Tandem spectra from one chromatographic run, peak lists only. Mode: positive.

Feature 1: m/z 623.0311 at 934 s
|m/z|intensidad [%]|
|-----|-----|
|125.993|3|
|269.936|8|
|274.930|4|
|287.948|4|
|289.943|8|
|309.951|4|
|311.949|4|
|329.960|5|
|331.956|13|
|349.966|3|
|351.959|9|
|353.952|7|
|371.969|4|
|373.965|4|
|393.970|26|
|395.966|5|
|413.976|16|
|415.971|13|
|455.989|20|
|457.984|7|
|475.995|21|
|477.988|40|
|478.983|5|
|540.006|100|
|541.009|10|
|558.018|29|
|559.015|4|
|623.032|99|

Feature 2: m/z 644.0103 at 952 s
|m/z|intensidad [%]|
|-----|-----|
|97.032|13|
|175.033|7|
|232.998|7|
|248.977|6|
|261.910|6|
|277.969|11|
|340.932|6|
|348.838|9|
|353.955|6|
|364.190|6|
|371.964|5|
|400.011|6|
|414.970|6|
|450.765|7|
|463.219|7|
|478.799|6|
|493.788|6|
|496.002|7|
|499.989|6|
|504.794|7|
|527.248|7|
|540.337|6|
|546.814|6|
|597.957|8|
|602.019|21|
|603.027|6|
|608.988|7|
|644.012|100|

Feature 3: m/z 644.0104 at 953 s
|m/z|intensidad [%]|
|-----|-----|
|158.074|5|
|221.138|5|
|239.138|5|
|263.916|5|
|289.068|5|
|316.939|4|
|453.987|5|
|455.981|5|
|477.008|5|
|489.821|5|
|505.350|5|
|514.803|6|
|523.105|5|
|541.001|5|
|543.732|5|
|544.069|5|
|547.986|5|
|551.160|5|
|560.792|5|
|562.006|7|
|576.803|5|
|578.315|5|
|581.994|5|
|582.034|7|
|602.027|21|
|603.009|5|
|617.989|10|
|644.011|100|

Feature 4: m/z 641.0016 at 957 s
|m/z|intensidad [%]|
|-----|-----|
|110.069|15|
|129.107|15|
|144.989|13|
|204.972|16|
|207.147|12|
|215.133|15|
|231.093|15|
|354.798|12|
|384.272|12|
|398.177|14|
|408.398|18|
|444.161|16|
|458.936|13|
|472.198|12|
|472.847|13|
|510.790|11|
|519.005|12|
|534.937|13|
|557.714|13|
|579.764|18|
|585.691|11|
|602.020|100|
|602.833|14|
|603.035|23|
|604.028|13|
|622.038|11|
|623.043|13|
|623.952|12|

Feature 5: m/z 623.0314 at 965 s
|m/z|intensidad [%]|
|-----|-----|
|269.935|4|
|287.947|4|
|289.943|6|
|290.927|4|
|311.947|4|
|331.954|9|
|333.949|5|
|351.960|9|
|352.945|4|
|353.957|4|
|393.970|21|
|395.963|4|
|413.976|14|
|415.972|12|
|455.988|17|
|457.987|5|
|475.993|18|
|477.989|32|
|478.992|4|
|540.005|87|
|541.008|8|
|558.015|29|
|559.016|4|
|623.032|100|

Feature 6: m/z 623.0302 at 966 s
|m/z|intensidad [%]|
|-----|-----|
|204.973|4|
|269.935|4|
|287.949|5|
|289.942|8|
|290.928|5|
|291.937|5|
|311.947|4|
|329.960|4|
|331.953|10|
|351.961|8|
|353.956|7|
|393.971|21|
|395.962|5|
|413.978|15|
|415.973|13|
|455.987|21|
|457.979|6|
|475.993|21|
|477.988|35|
|478.992|5|
|540.006|91|
|541.011|10|
|558.017|29|
|559.023|4|
|623.031|100|

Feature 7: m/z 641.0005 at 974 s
|m/z|intensidad [%]|
|-----|-----|
|123.060|14|
|144.040|12|
|260.958|10|
|306.949|9|
|320.371|11|
|336.936|14|
|377.961|13|
|396.901|16|
|428.795|10|
|446.929|13|
|455.851|10|
|481.150|10|
|503.920|19|
|510.793|11|
|518.011|11|
|543.049|11|
|544.853|11|
|562.109|10|
|578.028|11|
|583.014|11|
|592.956|15|
|593.998|12|
|602.021|100|
|611.712|11|
|612.842|10|
|623.232|10|
|637.982|10|
|640.997|15|

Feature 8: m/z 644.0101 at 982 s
|m/z|intensidad [%]|
|-----|-----|
|211.039|6|
|228.970|5|
|290.014|8|
|308.759|6|
|312.050|5|
|341.040|6|
|362.015|10|
|405.839|6|
|421.096|6|
|483.231|9|
|486.992|5|
|491.486|7|
|497.867|5|
|500.023|5|
|513.776|5|
|540.009|5|
|562.019|9|
|602.012|15|
|603.040|12|
|619.976|5|
|644.015|100|

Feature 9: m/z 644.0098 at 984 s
|m/z|intensidad [%]|
|-----|-----|
|167.089|5|
|183.096|9|
|219.083|5|
|274.937|6|
|346.424|9|
|350.936|5|
|386.005|5|
|386.858|5|
|415.853|7|
|425.935|6|
|428.883|5|
|459.783|6|
|486.202|5|
|498.013|5|
|519.896|5|
|520.820|6|
|542.010|5|
|602.015|17|
|605.767|5|
|641.497|5|
|642.014|6|
|644.009|100|

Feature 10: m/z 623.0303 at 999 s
|m/z|intensidad [%]|
|-----|-----|
|269.938|5|
|289.941|7|
|290.928|4|
|331.954|14|
|351.960|8|
|353.955|5|
|393.971|20|
|395.969|4|
|413.975|13|
|415.972|12|
|455.986|19|
|457.981|7|
|475.993|23|
|477.989|35|
|478.993|5|
|540.005|83|
|541.009|12|
|558.016|28|
|623.032|100|

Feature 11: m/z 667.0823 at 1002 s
|m/z|intensidad [%]|
|-----|-----|
|135.026|10|
|152.057|40|
|153.057|6|
|167.042|6|
|179.074|5|
|180.092|5|
|289.015|5|
|290.955|5|
|332.973|6|
|339.115|5|
|354.024|7|
|384.191|5|
|399.803|5|
|441.012|5|
|458.956|5|
|459.870|7|
|539.996|9|
|546.947|5|
|558.035|10|
|598.797|5|
|602.009|7|
|622.027|100|
|622.227|5|
|623.043|14|
|624.053|7|
|646.771|5|
|649.978|5|

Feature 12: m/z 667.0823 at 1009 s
|m/z|intensidad [%]|
|-----|-----|
|112.048|9|
|136.060|6|
|152.055|23|
|176.996|8|
|227.064|5|
|307.034|9|
|379.827|5|
|387.854|6|
|399.095|5|
|406.975|5|
|412.917|7|
|459.735|6|
|468.822|7|
|476.000|6|
|478.003|7|
|512.997|5|
|518.814|5|
|536.099|5|
|540.004|5|
|558.014|11|
|621.943|8|
|622.031|100|
|622.309|7|
|623.040|6|

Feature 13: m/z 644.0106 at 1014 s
|m/z|intensidad [%]|
|-----|-----|
|152.055|11|
|303.946|6|
|375.001|8|
|403.054|6|
|435.977|7|
|440.831|7|
|479.008|6|
|488.852|5|
|492.010|6|
|512.941|8|
|517.979|6|
|568.461|5|
|582.028|6|
|602.034|23|
|644.009|100|

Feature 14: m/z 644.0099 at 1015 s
|m/z|intensidad [%]|
|-----|-----|
|113.112|8|
|148.038|5|
|152.052|6|
|331.974|5|
|353.813|5|
|368.791|5|
|378.950|5|
|428.816|4|
|433.901|5|
|442.962|4|
|461.785|5|
|517.702|8|
|558.018|4|
|582.005|4|
|602.031|18|
|604.032|6|
|644.013|100|

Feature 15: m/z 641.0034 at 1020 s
|m/z|intensidad [%]|
|-----|-----|
|153.048|35|
|442.869|30|
|521.995|35|
|539.998|28|
|555.042|29|
|602.018|100|
|608.991|32|
|625.071|25|

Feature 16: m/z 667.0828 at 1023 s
|m/z|intensidad [%]|
|-----|-----|
|145.051|4|
|152.025|7|
|152.058|20|
|213.019|5|
|218.008|4|
|355.079|4|
|413.970|4|
|451.730|6|
|478.008|5|
|515.138|4|
|531.125|5|
|536.829|4|
|539.645|4|
|540.020|5|
|541.026|5|
|555.878|5|
|556.970|4|
|558.010|6|
|559.850|4|
|622.032|100|
|623.019|11|
|628.827|6|
|660.302|6|

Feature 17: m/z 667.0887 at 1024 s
|m/z|intensidad [%]|
|-----|-----|
|152.055|15|
|252.917|6|
|351.972|5|
|401.907|6|
|426.943|5|
|449.844|4|
|467.857|4|
|476.785|4|
|477.986|5|
|497.973|4|
|540.007|20|
|546.844|5|
|566.674|5|
|575.015|6|
|602.035|5|
|622.027|100|
|623.032|39|
|624.048|5|
|634.674|4|
|651.018|5|

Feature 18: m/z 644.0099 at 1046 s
|m/z|intensidad [%]|
|-----|-----|
|225.862|5|
|231.040|6|
|312.042|6|
|347.996|7|
|369.868|7|
|386.826|6|
|386.907|6|
|431.846|6|
|453.397|7|
|454.008|5|
|455.760|5|
|467.018|7|
|473.916|6|
|494.803|6|
|538.002|9|
|602.014|13|
|603.057|6|
|604.008|5|
|641.006|7|
|644.013|100|

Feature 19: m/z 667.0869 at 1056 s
|m/z|intensidad [%]|
|-----|-----|
|125.993|4|
|152.056|8|
|209.059|4|
|292.917|5|
|414.004|4|
|475.975|5|
|477.971|4|
|478.044|4|
|511.944|4|
|540.001|12|
|541.003|4|
|558.843|4|
|622.028|100|
|622.180|4|
|623.034|10|
|624.034|12|

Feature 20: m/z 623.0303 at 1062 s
|m/z|intensidad [%]|
|-----|-----|
|269.936|5|
|274.931|4|
|287.947|4|
|289.942|6|
|290.927|4|
|291.938|3|
|329.959|4|
|331.954|10|
|333.948|3|
|351.959|9|
|353.956|6|
|373.965|4|
|393.970|21|
|395.967|4|
|411.981|3|
|413.977|14|
|415.973|10|
|455.987|16|
|457.983|6|
|475.992|22|
|477.990|38|
|478.989|5|
|540.006|94|
|541.008|13|
|558.017|29|
|623.031|100|

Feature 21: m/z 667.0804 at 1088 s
|m/z|intensidad [%]|
|-----|-----|
|118.084|4|
|152.058|8|
|436.854|3|
|539.992|11|
|540.034|3|
|557.999|5|
|558.051|4|
|622.032|100|
|622.121|6|
|623.029|22|
|624.020|4|
|624.057|4|

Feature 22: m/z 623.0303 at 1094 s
|m/z|intensidad [%]|
|-----|-----|
|269.938|5|
|287.949|4|
|289.943|7|
|291.939|5|
|309.951|4|
|311.948|5|
|329.960|5|
|331.952|12|
|333.951|5|
|351.960|9|
|352.945|4|
|353.956|6|
|373.966|4|
|393.972|23|
|395.967|5|
|413.977|14|
|415.973|13|
|455.988|19|
|457.984|6|
|475.996|22|
|477.990|37|
|478.979|4|
|540.006|99|
|541.011|11|
|558.017|35|
|559.018|5|
|623.032|100|

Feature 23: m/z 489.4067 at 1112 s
|m/z|intensidad [%]|
|-----|-----|
|103.127|5|
|123.042|4|
|125.060|4|
|149.096|4|
|161.061|5|
|164.108|3|
|164.920|4|
|175.077|4|
|191.067|4|
|229.169|4|
|230.114|6|
|233.021|3|
|239.058|4|
|245.078|5|
|294.005|4|
|294.176|5|
|302.131|5|
|370.318|3|
|442.334|8|
|444.347|100|
|445.362|19|
|446.356|17|
|457.155|4|
|489.411|33|

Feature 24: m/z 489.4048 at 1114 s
|m/z|intensidad [%]|
|-----|-----|
|101.006|6|
|115.072|5|
|123.116|7|
|133.091|7|
|175.080|5|
|217.080|6|
|227.032|4|
|281.178|5|
|289.082|5|
|299.092|6|
|301.069|6|
|303.062|4|
|304.234|5|
|352.279|6|
|387.272|4|
|412.164|4|
|426.332|6|
|444.353|100|
|445.354|37|
|446.352|16|
|489.404|44|

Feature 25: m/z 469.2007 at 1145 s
|m/z|intensidad [%]|
|-----|-----|
|115.076|100|
|137.055|45|
|142.931|43|
|146.036|57|
|184.078|58|
|191.011|50|
|227.140|39|
|232.108|40|
|255.163|41|
|275.280|40|
|279.152|46|
|282.035|42|
|295.118|69|
|326.212|58|
|347.062|53|
|350.025|52|
|366.194|49|
|392.292|42|
|401.228|77|
|424.146|48|
|466.247|55|

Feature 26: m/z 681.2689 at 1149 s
|m/z|intensidad [%]|
|-----|-----|
|111.078|3|
|137.064|3|
|163.073|2|
|223.095|2|
|225.152|2|
|235.121|2|
|281.111|2|
|287.155|4|
|291.156|2|
|333.164|3|
|333.216|3|
|335.200|2|
|365.122|2|
|372.166|2|
|383.203|2|
|383.226|3|
|403.181|2|
|427.988|2|
|545.260|3|
|547.336|2|
|560.043|2|
|591.278|15|
|592.284|8|
|635.272|3|
|678.299|3|
|679.433|2|
|679.466|2|
|681.275|100|

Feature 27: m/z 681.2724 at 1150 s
|m/z|intensidad [%]|
|-----|-----|
|103.125|4|
|109.101|3|
|163.073|3|
|164.094|4|
|173.084|3|
|180.108|3|
|193.009|3|
|209.118|3|
|247.196|3|
|271.245|4|
|285.059|4|
|291.043|3|
|319.185|3|
|337.204|3|
|337.230|4|
|355.236|4|
|365.190|3|
|367.200|4|
|369.236|7|
|589.270|3|
|591.272|17|
|592.274|4|
|593.274|3|
|635.260|8|
|638.348|4|
|663.460|3|
|679.508|3|
|681.273|100|

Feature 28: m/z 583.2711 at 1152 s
|m/z|intensidad [%]|
|-----|-----|
|124.044|4|
|152.055|4|
|179.069|4|
|209.150|4|
|229.045|3|
|276.213|4|
|279.236|3|
|298.290|3|
|309.058|3|
|331.945|3|
|340.368|4|
|351.172|3|
|351.250|3|
|360.227|5|
|363.014|3|
|372.037|4|
|393.973|4|
|403.231|4|
|424.210|3|
|462.201|5|
|519.305|3|
|537.274|11|
|538.281|4|
|539.993|4|
|540.057|3|
|558.007|7|
|581.264|3|
|583.272|100|

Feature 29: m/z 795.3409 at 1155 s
|m/z|intensidad [%]|
|-----|-----|
|99.074|2|
|103.119|3|
|118.085|3|
|166.058|3|
|173.081|5|
|174.083|3|
|181.078|3|
|187.033|2|
|197.045|3|
|225.076|4|
|241.998|3|
|296.234|2|
|296.970|3|
|312.150|3|
|396.131|3|
|417.100|3|
|418.098|3|
|471.212|2|
|474.255|4|
|571.007|4|
|589.242|3|
|595.342|3|
|622.066|3|
|657.236|3|
|705.354|10|
|706.357|5|
|793.393|4|
|795.338|100|

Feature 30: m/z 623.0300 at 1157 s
|m/z|intensidad [%]|
|-----|-----|
|125.992|5|
|287.948|4|
|289.943|8|
|291.938|5|
|292.925|4|
|331.955|9|
|351.959|9|
|352.948|4|
|353.954|5|
|373.970|4|
|393.970|21|
|395.969|5|
|413.977|13|
|415.972|14|
|455.989|18|
|457.984|6|
|475.995|23|
|477.988|36|
|478.989|5|
|540.007|91|
|541.005|11|
|558.016|26|
|559.019|5|
|623.032|100|

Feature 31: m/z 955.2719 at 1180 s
|m/z|intensidad [%]|
|-----|-----|
|103.074|13|
|135.036|5|
|138.042|5|
|147.104|6|
|160.043|6|
|171.064|5|
|205.120|5|
|267.161|6|
|279.233|6|
|294.255|6|
|309.144|8|
|356.066|5|
|357.203|7|
|371.116|5|
|383.182|5|
|413.300|5|
|473.173|5|
|554.007|100|
|555.022|9|
|608.456|5|
|609.171|5|
|642.067|6|
|644.349|5|
|837.356|8|
|900.459|5|
|951.391|6|
|952.370|6|
|953.578|5|

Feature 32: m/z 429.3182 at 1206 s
|m/z|intensidad [%]|
|-----|-----|
|123.122|2|
|132.987|2|
|158.965|7|
|164.991|3|
|182.092|3|
|182.133|2|
|186.122|2|
|193.090|2|
|213.122|2|
|218.763|2|
|233.015|3|
|241.161|3|
|259.165|2|
|273.136|3|
|285.239|2|
|299.155|2|
|308.166|3|
|312.124|3|
|327.228|2|
|357.214|2|
|359.221|2|
|371.167|4|
|372.166|2|
|382.287|5|
|387.185|3|
|410.144|2|
|427.304|15|
|429.319|100|

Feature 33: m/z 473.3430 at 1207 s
|m/z|intensidad [%]|
|-----|-----|
|123.960|5|
|135.007|9|
|150.983|6|
|161.021|8|
|162.997|6|
|184.980|6|
|198.993|5|
|199.031|7|
|201.012|8|
|214.955|6|
|218.917|6|
|223.147|8|
|243.169|5|
|245.062|6|
|245.122|7|
|280.133|6|
|309.153|7|
|311.174|5|
|322.163|5|
|334.202|6|
|355.145|6|
|371.244|6|
|373.188|8|
|415.026|7|
|471.329|79|
|471.391|8|
|473.341|100|

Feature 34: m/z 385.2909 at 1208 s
|m/z|intensidad [%]|
|-----|-----|
|99.080|7|
|131.015|3|
|132.990|3|
|139.109|3|
|143.015|4|
|164.997|10|
|167.996|3|
|176.066|3|
|200.030|3|
|201.007|3|
|229.192|3|
|235.117|3|
|237.103|3|
|239.080|3|
|271.193|3|
|277.147|3|
|294.067|3|
|315.185|3|
|327.193|5|
|329.211|3|
|337.222|3|
|337.246|4|
|338.229|3|
|368.075|3|
|382.964|4|
|383.277|9|
|385.294|100|

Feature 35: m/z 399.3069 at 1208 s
|m/z|intensidad [%]|
|-----|-----|
|95.089|6|
|109.101|5|
|133.081|4|
|177.019|4|
|223.149|4|
|236.134|4|
|285.220|6|
|291.176|8|
|292.168|3|
|299.234|3|
|311.294|7|
|319.218|4|
|336.230|12|
|337.236|5|
|341.207|3|
|343.213|11|
|355.203|3|
|358.133|4|
|397.293|11|
|399.309|100|

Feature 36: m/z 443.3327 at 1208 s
|m/z|intensidad [%]|
|-----|-----|
|131.014|6|
|140.946|2|
|155.074|4|
|158.959|2|
|164.991|3|
|165.016|3|
|172.035|3|
|173.080|3|
|176.040|4|
|191.033|6|
|204.989|2|
|209.118|3|
|251.024|5|
|263.115|3|
|272.192|2|
|298.156|3|
|304.987|3|
|305.252|4|
|311.148|3|
|316.380|4|
|327.176|3|
|327.233|3|
|373.160|4|
|397.242|3|
|399.221|3|
|441.311|7|
|443.334|100|

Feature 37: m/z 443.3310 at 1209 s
|m/z|intensidad [%]|
|-----|-----|
|110.071|4|
|131.011|5|
|146.034|4|
|161.016|4|
|174.967|4|
|175.035|4|
|188.924|3|
|204.059|5|
|251.022|4|
|257.077|3|
|261.140|4|
|272.200|4|
|291.041|3|
|305.041|5|
|312.177|9|
|353.234|3|
|357.186|4|
|371.313|3|
|373.188|5|
|377.259|3|
|381.292|6|
|385.195|4|
|399.232|5|
|416.327|3|
|427.309|3|
|441.315|15|
|443.333|100|

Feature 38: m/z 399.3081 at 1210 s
|m/z|intensidad [%]|
|-----|-----|
|103.014|5|
|109.104|5|
|110.073|4|
|133.993|4|
|139.109|4|
|164.994|5|
|178.090|4|
|188.085|5|
|195.097|3|
|196.018|4|
|196.868|5|
|217.078|4|
|218.159|4|
|225.133|4|
|231.154|3|
|235.114|3|
|236.129|4|
|243.066|4|
|261.139|4|
|279.021|5|
|291.168|6|
|323.138|4|
|336.229|6|
|337.230|5|
|343.209|4|
|356.978|4|
|397.283|6|
|399.308|100|

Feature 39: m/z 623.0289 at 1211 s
|m/z|intensidad [%]|
|-----|-----|
|158.965|15|
|216.922|28|
|226.952|39|
|268.982|7|
|269.939|9|
|289.943|12|
|290.936|7|
|308.953|6|
|331.956|10|
|351.958|18|
|393.969|29|
|395.963|9|
|413.982|11|
|414.967|8|
|415.972|10|
|455.981|22|
|457.987|11|
|475.994|20|
|477.985|48|
|478.998|12|
|496.009|6|
|540.006|100|
|541.008|12|
|558.014|40|
|559.022|8|
|602.030|8|
|620.371|7|
|623.029|93|

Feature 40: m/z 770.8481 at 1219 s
|m/z|intensidad [%]|
|-----|-----|
|158.964|18|
|226.951|100|
|227.957|6|
|294.940|6|
|362.926|18|
|430.914|13|
|498.897|3|

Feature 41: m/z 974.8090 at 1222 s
|m/z|intensidad [%]|
|-----|-----|
|158.965|17|
|200.953|8|
|216.917|6|
|226.951|100|
|227.952|3|
|242.941|5|
|251.031|4|
|294.936|11|
|298.024|4|
|362.923|58|
|371.177|4|
|420.887|3|
|430.911|85|
|431.911|6|
|432.929|5|
|498.900|20|
|499.895|3|
|513.227|4|
|566.888|31|
|567.909|6|
|571.026|3|
|634.882|14|
|636.958|3|
|702.863|10|
|770.832|3|
|838.834|4|
|838.996|3|

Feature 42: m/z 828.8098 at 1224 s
|m/z|intensidad [%]|
|-----|-----|
|158.959|10|
|171.093|4|
|204.069|3|
|216.919|41|
|218.913|4|
|226.950|100|
|227.956|4|
|277.078|8|
|284.912|5|
|288.868|4|
|294.943|9|
|352.898|47|
|354.897|20|
|362.921|24|
|377.233|4|
|420.145|4|
|420.886|16|
|422.876|10|
|430.915|19|
|488.871|8|
|490.874|4|
|498.912|4|
|556.851|4|
|558.865|4|
|559.026|4|
|600.854|4|
|650.864|4|
|744.886|5|

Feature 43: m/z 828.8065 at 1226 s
|m/z|intensidad [%]|
|-----|-----|
|132.985|4|
|140.069|7|
|158.966|9|
|165.964|6|
|205.036|4|
|216.922|21|
|218.916|10|
|226.952|100|
|282.989|4|
|284.911|4|
|294.942|15|
|301.112|5|
|352.896|21|
|354.886|4|
|362.927|23|
|363.128|5|
|377.251|4|
|420.881|30|
|422.885|11|
|430.922|8|
|487.904|5|
|488.872|15|
|500.156|6|
|505.177|5|
|556.888|4|
|558.860|4|
|747.411|5|
|816.760|5|

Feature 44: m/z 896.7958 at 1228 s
|m/z|intensidad [%]|
|-----|-----|
|142.974|9|
|158.044|10|
|158.961|11|
|216.913|10|
|226.954|100|
|242.929|9|
|294.939|10|
|303.154|9|
|352.900|46|
|362.923|23|
|411.751|10|
|416.674|9|
|420.897|33|
|422.879|10|
|430.931|8|
|431.910|7|
|444.072|8|
|488.871|26|
|514.955|7|
|535.233|8|
|556.853|14|
|558.853|8|
|558.939|9|
|598.927|8|
|626.022|9|
|692.827|8|
|713.472|8|
|861.009|7|

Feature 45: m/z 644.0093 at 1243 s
|m/z|intensidad [%]|
|-----|-----|
|164.916|7|
|202.108|7|
|205.044|8|
|285.116|7|
|289.909|7|
|300.279|7|
|307.075|7|
|339.736|8|
|350.389|7|
|360.912|8|
|363.003|7|
|392.739|7|
|398.771|7|
|411.817|7|
|438.959|7|
|442.775|8|
|497.991|7|
|507.287|9|
|518.294|8|
|541.052|7|
|542.722|8|
|560.114|7|
|578.726|9|
|602.036|20|
|613.843|7|
|622.024|10|
|627.676|6|
|644.016|100|

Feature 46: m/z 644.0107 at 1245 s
|m/z|intensidad [%]|
|-----|-----|
|133.976|9|
|180.990|7|
|207.116|11|
|269.997|6|
|281.914|9|
|292.879|7|
|293.830|7|
|317.009|8|
|317.179|10|
|352.978|9|
|354.738|7|
|356.841|8|
|380.672|12|
|399.012|7|
|423.508|7|
|451.293|8|
|464.765|7|
|466.785|7|
|477.994|7|
|502.159|8|
|508.668|8|
|522.313|8|
|527.764|7|
|533.525|7|
|566.736|8|
|622.056|7|
|641.955|7|
|644.008|100|

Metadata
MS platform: maXis
Sample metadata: material: tetrodotoxin; run type: standard
Title: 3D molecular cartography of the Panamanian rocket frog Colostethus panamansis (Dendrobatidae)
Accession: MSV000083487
